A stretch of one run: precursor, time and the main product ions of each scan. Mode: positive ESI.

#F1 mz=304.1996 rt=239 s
286.182 100
287.184 22
159.071 17
184.078 14
158.063 13
176.072 12
198.092 11
302.179 10
160.064 10
174.057 9
199.092 8
214.087 8
175.060 8
211.104 8
183.069 8
189.068 7
172.080 7
186.062 6
143.089 6
132.079 6
129.071 5
134.054 5

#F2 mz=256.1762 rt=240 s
186.060 100
175.062 99
159.067 91
256.175 37
172.073 37
185.089 37
146.065 33
83.091 30
116.033 29
158.062 28
172.130 22
147.066 22
188.073 22
132.042 18
160.080 18
174.058 16
142.069 15
168.081 15
198.185 13
202.099 13

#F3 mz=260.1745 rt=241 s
159.070 100
175.064 84
186.092 54
162.057 27
172.077 25
188.072 18
147.069 18
158.060 16
160.072 14
146.061 14
176.069 14
200.107 7
173.083 7
144.046 7
187.095 7
214.125 6
242.153 6
163.060 4
130.066 4
189.075 4
174.057 3

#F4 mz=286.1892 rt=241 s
175.064 100
159.068 91
198.094 67
184.079 44
172.076 34
202.089 31
174.052 27
146.061 24
158.060 23
183.065 23
186.082 21
144.044 20
162.060 20
185.081 19
160.078 18
188.077 17
167.074 15
212.105 15
224.106 13
132.049 13
161.090 13
214.078 13

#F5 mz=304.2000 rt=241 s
286.181 100
158.064 21
176.069 16
159.068 15
175.069 12
204.042 11
302.189 10
184.078 9
245.171 8
287.174 8
160.072 8
185.084 8
198.107 8
146.059 7
268.162 7
187.062 7
174.062 7
226.090 6
148.049 6
188.074 6
201.085 5
147.070 5

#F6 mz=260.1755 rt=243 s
159.070 100
175.064 87
186.092 53
172.077 31
162.056 28
147.068 19
188.072 17
176.067 16
158.063 15
146.061 15
160.071 15
214.124 7
144.045 7
200.107 7
187.095 5
173.081 4
130.067 4
163.061 4
189.078 4
242.153 3

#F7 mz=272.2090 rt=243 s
270.187 100
184.078 74
159.071 69
185.086 42
172.076 41
160.072 20
198.096 16
173.081 15
175.062 14
186.087 9
130.066 9
199.092 8
168.087 7
145.055 7
214.124 5
128.947 4
169.089 4
174.081 4
254.270 4
188.072 4
144.067 4
189.066 4

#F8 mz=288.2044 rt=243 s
286.183 100
175.063 84
159.068 79
186.063 53
184.081 51
162.054 48
158.061 41
198.092 41
172.076 37
146.062 31
200.074 22
183.067 19
188.075 17
185.086 16
189.079 15
199.105 15
147.060 12
192.068 11
155.056 9
176.075 9
130.068 8
202.107 8

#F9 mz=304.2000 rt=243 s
286.181 100
176.066 39
159.069 35
188.079 20
201.084 18
186.053 17
146.061 16
175.065 16
214.083 15
202.092 13
302.178 12
287.194 9
288.176 9
284.170 9
145.055 8
216.059 8
221.063 7
193.068 7
257.166 7
197.092 6
147.066 6
173.092 6

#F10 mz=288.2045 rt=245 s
286.182 100
175.063 64
159.069 61
198.096 25
162.057 20
172.077 18
146.061 15
186.062 15
189.079 14
188.072 13
183.070 12
176.071 12
200.070 11
270.192 10
147.068 9
199.100 9
184.080 8
174.057 6
241.145 5
167.074 5
228.141 5
119.055 5

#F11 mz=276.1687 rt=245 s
175.062 100
274.184 78
276.165 52
186.092 34
159.070 29
202.090 27
162.056 22
147.072 21
273.207 20
176.065 19
188.072 19
160.072 14
178.047 13
132.044 11
173.080 11
189.083 11
231.174 11
146.065 9
240.255 9
177.073 8
158.057 8
213.146 7

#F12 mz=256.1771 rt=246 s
186.058 100
175.064 44
188.069 21
159.065 17
184.076 14
185.084 11
146.063 9
172.079 9
189.082 9
174.055 8
147.069 6
196.082 6
120.094 6
201.103 6
161.049 5
228.103 5
80.052 5
158.067 4
187.057 4
202.097 4
148.034 4
168.081 4

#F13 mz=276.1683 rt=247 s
274.181 100
175.063 84
178.053 16
176.072 15
147.067 13
159.069 13
146.064 12
273.208 12
202.090 7
160.059 7
188.069 6
158.070 6
258.153 6
151.019 6
276.171 6
254.825 5
191.054 5
173.078 5
70.068 4
168.073 4
270.033 4
186.092 4

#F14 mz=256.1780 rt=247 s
186.057 100
175.065 42
188.071 26
256.174 21
146.064 19
159.067 16
200.072 16
147.074 15
172.081 13
174.060 12
173.085 11
184.076 10
185.084 9
133.055 8
168.081 7
198.095 7
212.068 7
201.088 6
202.089 6
164.081 6
211.095 5
156.081 5

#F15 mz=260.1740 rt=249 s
175.065 100
147.069 26
188.071 25
146.062 21
176.068 16
186.057 8
189.079 6
133.053 4
258.156 3

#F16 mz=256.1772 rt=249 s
186.055 100
175.061 50
188.074 26
198.096 24
159.072 19
147.071 14
201.081 13
184.077 12
200.065 11
172.082 11
174.058 11
187.058 9
162.054 8
146.059 7
139.009 6
173.084 6
178.110 6
202.092 6
214.078 6
93.065 6
178.042 6
185.080 5

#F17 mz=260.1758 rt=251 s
175.066 100
188.073 19
147.069 16
146.062 14
176.069 12
189.079 6

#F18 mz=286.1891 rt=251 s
184.077 100
198.093 86
175.065 76
159.071 60
172.077 50
185.077 50
186.062 38
162.057 37
188.075 37
174.059 28
183.067 28
176.066 25
158.061 24
284.203 22
199.100 22
144.044 22
160.076 19
212.110 17
240.140 17
146.062 16
226.125 16
202.087 15

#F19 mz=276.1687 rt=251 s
274.183 100
175.062 80
159.069 25
273.204 22
147.067 18
188.071 15
172.080 11
146.064 10
176.072 9
160.069 9
204.097 7
202.094 7
161.074 6
162.052 6
149.020 6
229.096 6
133.040 6
144.074 5
158.095 5
189.078 5
186.083 4
192.997 4

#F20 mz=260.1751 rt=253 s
175.066 100
188.073 22
146.062 19
147.070 18
176.069 13
189.078 7

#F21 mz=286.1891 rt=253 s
159.070 100
198.094 86
184.077 64
175.064 58
172.079 41
162.057 30
188.072 29
183.071 28
199.096 27
186.061 27
158.063 25
284.203 23
212.108 18
130.065 16
226.122 15
176.069 15
196.077 15
210.099 13
185.081 12
240.142 12
132.049 9
174.055 9

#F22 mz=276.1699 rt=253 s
274.182 100
175.064 47
273.205 14
159.070 13
188.073 11
276.169 10
147.068 8
176.068 7
160.067 6
161.074 5
189.085 4
162.054 4
173.083 4
130.065 4

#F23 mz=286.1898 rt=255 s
184.076 100
198.092 94
159.071 88
175.064 84
172.077 53
186.063 49
158.063 41
185.084 39
183.070 38
212.110 31
162.057 28
200.081 28
160.077 27
199.098 26
284.207 24
146.062 23
188.075 20
174.054 18
226.126 17
130.067 17
163.056 12
240.140 12

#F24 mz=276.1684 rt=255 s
274.183 100
175.064 76
146.063 24
273.210 20
202.089 19
159.068 17
188.075 15
147.070 14
276.172 13
186.091 10
160.071 9
176.065 8
172.077 7
173.082 7
178.050 6
162.059 4
174.057 4
158.062 4
258.143 4
230.120 3
189.077 3

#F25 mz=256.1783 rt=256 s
186.057 100
159.069 53
175.063 32
172.074 27
146.060 20
185.083 17
188.070 17
184.079 12
158.063 11
256.177 10
160.063 9
174.058 8
202.086 7
187.058 7
173.085 7
200.070 6
138.859 5
197.083 5
168.081 5
226.086 5
93.052 4
183.069 4

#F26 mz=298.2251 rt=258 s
159.070 100
173.083 74
172.077 73
211.104 47
198.092 41
296.211 35
185.081 33
186.030 23
229.132 22
194.123 20
200.110 18
269.112 18
216.097 17
186.126 16
283.156 15
148.119 13
228.141 13

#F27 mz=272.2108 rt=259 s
270.188 100
184.077 76
159.070 69
185.084 47
172.077 44
186.091 19
173.084 14
168.081 12
160.074 11
175.064 6
198.095 6
158.063 5

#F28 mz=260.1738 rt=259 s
186.057 100
175.064 95
258.150 56
146.062 25
188.070 22
176.066 19
147.068 17
187.060 16
200.070 10
174.056 8
189.081 8
202.085 5
148.074 4
162.054 4

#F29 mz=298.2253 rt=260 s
172.078 100
159.068 85
173.084 28
296.212 23
184.082 17
202.080 14
185.093 13
175.060 12
176.074 12
210.105 12
174.050 11
256.170 11
225.128 11
266.848 10
164.048 10
183.060 10
110.079 9
97.104 8
186.100 8
160.074 8
212.096 7
111.986 7

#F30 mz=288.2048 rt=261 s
286.183 100
159.069 91
198.093 53
184.077 46
172.077 41
175.065 41
162.057 32
186.083 31
158.060 22
146.061 18
160.075 17
174.060 17
185.083 15
188.072 13
183.068 11
240.140 11
176.070 11
147.072 9
199.098 9
212.108 6
202.082 6
130.068 6

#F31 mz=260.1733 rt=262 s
186.056 100
175.065 92
258.150 74
188.072 29
146.061 24
176.070 23
187.060 23
147.070 14
200.076 14
174.057 12
201.077 7
189.075 5
202.092 5
148.063 4
118.063 4
198.095 4
172.079 4
162.054 4

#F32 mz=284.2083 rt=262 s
198.093 100
184.077 86
159.070 63
186.060 62
172.077 49
284.204 44
175.064 43
199.101 36
162.058 35
183.069 31
158.062 29
146.061 27
160.074 27
240.142 20
188.073 17
212.109 17
173.086 17
176.069 14
202.089 14
185.079 13
226.121 13
174.054 12

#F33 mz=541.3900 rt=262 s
270.187 100
272.202 66
271.190 32
273.208 14
286.181 10
284.208 4
261.101 4
363.712 4
274.186 3
379.276 3
185.080 3

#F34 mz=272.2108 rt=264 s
270.188 100
184.078 74
159.070 69
172.077 49
185.084 41
186.091 17
160.074 13
168.083 11
173.082 10
198.092 5
158.060 3
175.065 3

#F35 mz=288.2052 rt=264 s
286.182 100
159.069 99
186.090 45
175.063 44
162.057 39
184.077 37
198.091 36
172.077 33
158.062 24
185.084 18
188.073 16
270.188 12
226.123 10
199.099 9
183.072 9
160.071 9
212.104 7
146.065 7
147.064 6
187.097 6
144.047 6
174.055 6

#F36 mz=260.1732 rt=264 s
175.064 100
186.059 56
258.149 33
188.072 31
147.069 28
146.063 21
187.060 8
174.057 7
176.070 6
177.073 5
189.081 5
202.080 3
216.097 3
159.067 3
200.071 3
162.059 3

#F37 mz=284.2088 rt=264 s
198.093 100
184.078 85
159.071 61
186.061 51
175.064 49
172.079 45
185.083 38
158.061 37
183.072 33
212.111 31
188.072 28
146.064 24
226.124 22
268.172 21
174.056 21
162.058 20
160.077 15
202.084 15
173.088 14
199.100 13
200.080 13
168.088 12

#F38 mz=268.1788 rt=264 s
184.077 100
185.086 45
159.069 27
172.078 16
186.091 13
168.083 9
198.094 9
158.062 4

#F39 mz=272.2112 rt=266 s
270.188 100
159.070 82
184.078 64
172.077 47
185.084 39
186.090 15
160.075 12
198.092 8
168.082 8
173.082 7
175.062 7
158.062 4
130.065 4

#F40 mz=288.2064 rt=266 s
159.069 100
286.183 90
198.093 46
186.087 44
184.076 43
172.076 36
162.056 34
175.064 33
185.083 22
183.070 21
158.060 19
160.075 18
212.106 11
176.071 11
199.093 8
188.072 8
270.186 7
173.086 7
147.068 7
146.061 6
174.059 6
202.087 6

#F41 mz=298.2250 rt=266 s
159.070 100
172.075 78
296.204 36
184.075 30
173.078 28
175.060 17
158.059 17
81.070 16
197.090 16
174.094 15
186.088 14
145.051 13
210.101 12
162.054 11
188.070 11
198.088 11
282.127 11
103.066 11
185.092 11
160.070 10
245.121 10
228.156 10

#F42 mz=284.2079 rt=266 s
198.093 100
184.077 93
186.058 43
185.084 40
159.069 39
172.077 36
158.061 31
162.057 23
183.070 21
175.064 21
146.060 20
240.139 19
160.077 17
188.071 16
199.096 11
226.122 10
174.054 9
268.170 8
156.083 7
212.112 7
130.069 6
176.076 5

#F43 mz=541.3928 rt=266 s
270.187 100
272.203 69
271.191 22
286.180 9
273.201 7
288.201 4
407.000 4
159.074 3
184.079 3
255.161 3
341.017 3

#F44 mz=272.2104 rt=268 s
270.188 100
159.071 82
184.078 74
172.078 50
185.085 46
186.090 20
175.064 16
160.075 14
168.083 10
173.082 10
198.094 7
158.061 5
188.071 4

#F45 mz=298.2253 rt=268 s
172.076 100
159.070 76
296.203 38
186.101 23
160.077 22
173.081 20
198.101 10
213.109 9
97.104 9
183.069 9
268.178 9
226.124 8
224.106 8
254.144 8
158.067 7
174.050 7
212.105 6
102.059 6
130.072 6
218.088 6
229.086 6
185.088 5

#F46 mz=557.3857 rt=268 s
270.187 100
272.203 85
288.197 79
286.182 78
287.185 28
271.188 18
273.205 16
226.124 8
206.911 7
350.260 7
144.082 6
172.079 6
227.132 6
268.183 6
274.176 6
325.277 6
437.673 6
481.511 6
299.220 6
174.058 5
285.198 5
184.097 5

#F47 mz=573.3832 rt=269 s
286.182 100
288.198 58
287.187 12
284.209 8
561.813 8
175.052 8
162.062 7
160.072 6
314.211 6
298.209 5
159.066 5
495.202 5
270.191 5
222.763 4
571.402 4
168.089 4
272.217 4
404.061 4
538.920 4
434.931 3

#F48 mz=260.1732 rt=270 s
175.064 100
188.072 38
258.155 29
147.071 25
176.068 21
146.065 14
186.055 13
172.078 10
130.077 8
202.081 7
183.055 6
211.123 5
189.081 5
174.058 4
136.094 4
148.073 4
187.062 4
133.062 4
198.096 4
171.078 4
119.069 3

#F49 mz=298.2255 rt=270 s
172.076 100
159.071 83
296.207 39
173.084 34
158.063 15
184.078 14
162.054 13
200.098 12
211.105 12
183.069 11
187.101 9
210.093 9
160.085 7
176.083 7
230.110 7
130.065 7
146.062 7
225.090 7
144.052 7
185.073 6
198.087 6
156.082 5

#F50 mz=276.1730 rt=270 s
274.184 100
175.065 39
273.206 27
188.072 11
176.067 9
147.069 7
160.073 6
146.061 5
189.078 3

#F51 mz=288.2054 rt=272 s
159.071 100
175.065 95
286.184 79
186.087 48
162.057 43
188.071 33
172.078 29
176.071 16
160.074 16
158.061 15
147.068 14
146.061 12
270.188 11
202.089 10
198.091 10
130.070 8
174.058 7
173.088 6
199.097 6
171.069 6
184.079 5
189.075 5

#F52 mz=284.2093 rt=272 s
159.070 100
175.064 63
186.062 59
172.077 56
160.075 52
198.091 31
158.060 23
188.071 23
173.082 19
146.060 17
184.081 16
201.085 14
162.061 12
202.087 12
170.062 9
212.112 9
185.084 8
282.192 7
130.065 7
176.074 7
174.056 6
147.064 5

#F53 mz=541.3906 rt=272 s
270.189 100
272.203 92
273.208 12
271.192 12
185.082 3

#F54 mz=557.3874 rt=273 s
272.204 100
288.195 51
270.190 48
273.207 27
284.199 21
271.189 7
285.205 5
289.195 5
449.339 5
172.080 4
286.213 4
159.069 4
162.046 3
290.204 3
272.020 3

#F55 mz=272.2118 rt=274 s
159.072 100
172.079 59
270.188 39
184.078 32
185.084 18
160.075 17
186.092 11
173.082 10
168.082 4

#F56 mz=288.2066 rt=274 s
159.071 100
175.065 48
162.057 43
186.089 37
172.078 31
286.184 27
188.074 16
158.061 14
160.073 12
176.069 11
146.064 10
173.083 9
270.188 8
147.071 8
163.060 6
189.077 6
174.058 5
214.127 4
130.067 4
200.104 4
202.091 4
144.049 3

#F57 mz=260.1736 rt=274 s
175.064 100
147.068 29
176.069 27
146.060 17
188.073 16
186.058 15
189.081 12
119.069 9
177.090 9
204.106 9
132.086 8
229.144 7
258.147 7
159.034 7
187.049 7
245.171 6
200.056 5
144.082 5
170.095 5
174.050 5
133.047 4
202.090 4

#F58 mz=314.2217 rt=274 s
184.078 100
159.070 67
172.078 49
146.061 48
296.197 37
312.200 28
175.066 26
196.076 26
198.097 26
174.050 21
188.073 20
268.131 19
160.080 18
183.067 18
145.078 17
212.110 17
273.185 17
217.101 16
228.122 16
156.082 15
158.068 15
185.057 15

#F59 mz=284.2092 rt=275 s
186.059 100
175.065 79
184.081 38
146.063 37
188.073 25
159.069 21
174.056 20
202.085 16
185.085 16
158.063 12
214.087 12
200.076 10
198.092 9
172.086 8
160.070 6
212.098 6
251.267 6
116.049 6
162.052 6
187.063 6
256.916 6
161.187 5

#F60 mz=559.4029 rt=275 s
272.203 100
288.197 57
270.190 35
273.205 31
289.203 14
159.074 6
274.205 5
193.130 5
187.093 4
172.079 4
339.113 4
185.079 3
271.187 3
221.130 3

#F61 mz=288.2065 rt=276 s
159.070 100
175.065 52
186.091 42
162.057 36
172.078 31
286.186 21
188.074 18
158.062 16
160.073 12
147.069 10
146.062 10
176.071 9
270.190 7
189.077 7
173.082 6
214.125 6
200.108 5
187.093 4
202.088 4

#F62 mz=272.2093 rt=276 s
159.070 100
270.189 84
184.078 77
172.077 74
185.084 40
160.074 21
175.064 18
168.083 16
173.083 14
158.063 12
186.070 10
188.076 7
187.086 6
198.094 6
120.044 5
146.058 5
130.072 4
161.078 4
228.142 4
202.084 3

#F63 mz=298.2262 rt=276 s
172.078 100
159.070 89
296.202 24
173.085 14
160.076 12
186.093 12
184.080 10
210.089 10
158.062 6
198.092 6
200.110 5
185.083 4
212.111 4
197.083 4
161.079 3
177.047 3
170.064 3
199.098 3
130.065 3

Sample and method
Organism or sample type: Pseudomonas aeruginosa
Mass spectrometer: microTOF LC
Run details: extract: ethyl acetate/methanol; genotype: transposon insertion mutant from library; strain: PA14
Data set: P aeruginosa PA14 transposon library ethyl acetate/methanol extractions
